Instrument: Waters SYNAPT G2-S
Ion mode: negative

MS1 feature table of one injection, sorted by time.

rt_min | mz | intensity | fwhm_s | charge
9.84 | 782.740 | 4.7e2 | 68 | -
9.84 | 646.763 | 4.4e2 | 37 | -
9.84 | 738.751 | 4.1e2 | 25 | -
9.84 | 264.856 | 4.1e2 | 41 | -
9.84 | 102.932 | 4.0e2 | 133 | -
9.84 | 798.708 | 4.0e2 | 93 | 1
9.84 | 250.965 | 2.6e2 | 57 | -
9.84 | 568.753 | 2.6e2 | 20 | -
9.84 | 129.928 | 2.1e2 | 28 | -
9.90 | 431.192 | 2.2e3 | 60 | 1
9.90 | 274.885 | 1.9e3 | 73 | -
9.90 | 200.858 | 1.7e3 | 73 | -
9.90 | 206.898 | 1.1e3 | 76 | -
9.90 | 306.823 | 9.2e2 | 60 | 3
9.90 | 128.928 | 9.0e2 | 156 | -
9.90 | 222.841 | 7.3e2 | 73 | -
9.90 | 562.807 | 4.8e2 | 48 | -
9.90 | 201.858 | 4.5e2 | 89 | -
9.90 | 610.820 | 4.0e2 | 33 | -
9.90 | 374.810 | 4.0e2 | 73 | -
9.90 | 614.824 | 3.6e2 | 73 | -
9.90 | 682.805 | 2.8e2 | 53 | -
9.90 | 195.050 | 2.7e2 | 60 | -
9.90 | 238.814 | 2.5e2 | 81 | -
9.90 | 774.795 | 2.3e2 | 40 | -
9.90 | 750.791 | 2.0e2 | 52 | -
9.97 | 238.835 | 1.7e3 | 57 | -
9.97 | 494.819 | 6.5e2 | 65 | -
9.97 | 542.829 | 6.2e2 | 36 | -
9.97 | 840.782 | 5.5e2 | 56 | -
9.97 | 134.061 | 5.4e2 | 92 | -
9.97 | 720.770 | 5.1e2 | 25 | -
9.97 | 652.793 | 4.8e2 | 25 | -
9.97 | 442.893 | 4.8e2 | 85 | -
9.97 | 578.865 | 3.7e2 | 121 | -
9.97 | 778.742 | 3.2e2 | 45 | -
9.97 | 198.865 | 3.1e2 | 28 | -
9.97 | 621.846 | 2.8e2 | 53 | -
9.97 | 816.689 | 2.6e2 | 40 | -
9.97 | 688.753 | 1.8e2 | 28 | -
9.97 | 802.739 | 1.7e2 | 33 | -
9.97 | 173.082 | 1.6e2 | 28 | -
10.03 | 358.845 | 8.6e2 | 68 | -
10.03 | 212.911 | 7.2e2 | 96 | -
10.03 | 798.719 | 5.2e2 | 53 | 1
10.03 | 239.836 | 4.6e2 | 53 | -
10.03 | 646.770 | 4.5e2 | 36 | -
10.03 | 730.730 | 4.4e2 | 40 | -
10.03 | 656.881 | 4.3e2 | 177 | -
10.03 | 179.055 | 4.0e2 | 126 | -
10.03 | 662.737 | 3.7e2 | 69 | -
10.03 | 680.799 | 3.3e2 | 137 | -
10.03 | 712.740 | 3.2e2 | 56 | -
10.03 | 307.823 | 2.9e2 | 40 | -
10.03 | 826.722 | 2.8e2 | 36 | -
10.03 | 202.858 | 2.7e2 | 20 | -
10.03 | 516.817 | 2.6e2 | 53 | -
10.03 | 596.837 | 2.6e2 | 33 | -
10.03 | 458.773 | 2.5e2 | 43 | -
10.03 | 184.864 | 2.5e2 | 76 | -
10.03 | 254.809 | 2.4e2 | 40 | -
10.03 | 826.795 | 1.9e2 | 23 | -
10.03 | 800.794 | 1.8e2 | 40 | -
10.09 | 170.943 | 5.0e2 | 53 | -
10.09 | 626.790 | 4.9e2 | 52 | -
10.09 | 284.840 | 3.5e2 | 28 | -
10.09 | 244.968 | 2.7e2 | 43 | -
10.09 | 303.198 | 2.5e2 | 65 | -
10.09 | 704.734 | 2.4e2 | 45 | -
10.09 | 390.781 | 2.2e2 | 33 | -
10.09 | 762.673 | 2.2e2 | 48 | -
10.09 | 502.844 | 2.0e2 | 32 | -
10.17 | 433.189 | 7.3e2 | 41 | -
10.17 | 290.859 | 5.5e2 | 76 | -
10.17 | 746.789 | 4.6e2 | 52 | -
10.17 | 510.792 | 4.0e2 | 85 | -
10.17 | 668.756 | 2.9e2 | 28 | -
10.23 | 264.934 | 1.5e3 | 53 | -
10.23 | 176.980 | 4.9e2 | 72 | -
10.23 | 280.898 | 4.6e2 | 48 | -
10.23 | 328.808 | 3.9e2 | 73 | -
10.23 | 196.901 | 2.3e2 | 28 | -
10.23 | 689.835 | 2.0e2 | 33 | -
10.23 | 812.689 | 1.5e2 | 48 | -
10.31 | 348.885 | 7.1e2 | 68 | -
10.31 | 145.924 | 6.9e2 | 76 | -
10.31 | 312.835 | 4.2e2 | 76 | -
10.31 | 730.722 | 3.6e2 | 105 | -
10.31 | 842.782 | 3.5e2 | 28 | -
10.31 | 594.751 | 3.5e2 | 85 | -
10.31 | 101.941 | 3.3e2 | 36 | -
10.31 | 236.961 | 3.3e2 | 80 | -
10.31 | 172.957 | 3.3e2 | 105 | -
10.31 | 326.185 | 3.0e2 | 20 | -
10.31 | 670.772 | 1.9e2 | 28 | -
10.37 | 333.134 | 1.7e3 | 23 | -
10.37 | 758.816 | 3.2e2 | 48 | -
10.37 | 374.816 | 3.1e2 | 45 | -
10.37 | 213.038 | 2.7e2 | 73 | -
10.37 | 145.932 | 1.7e2 | 45 | -
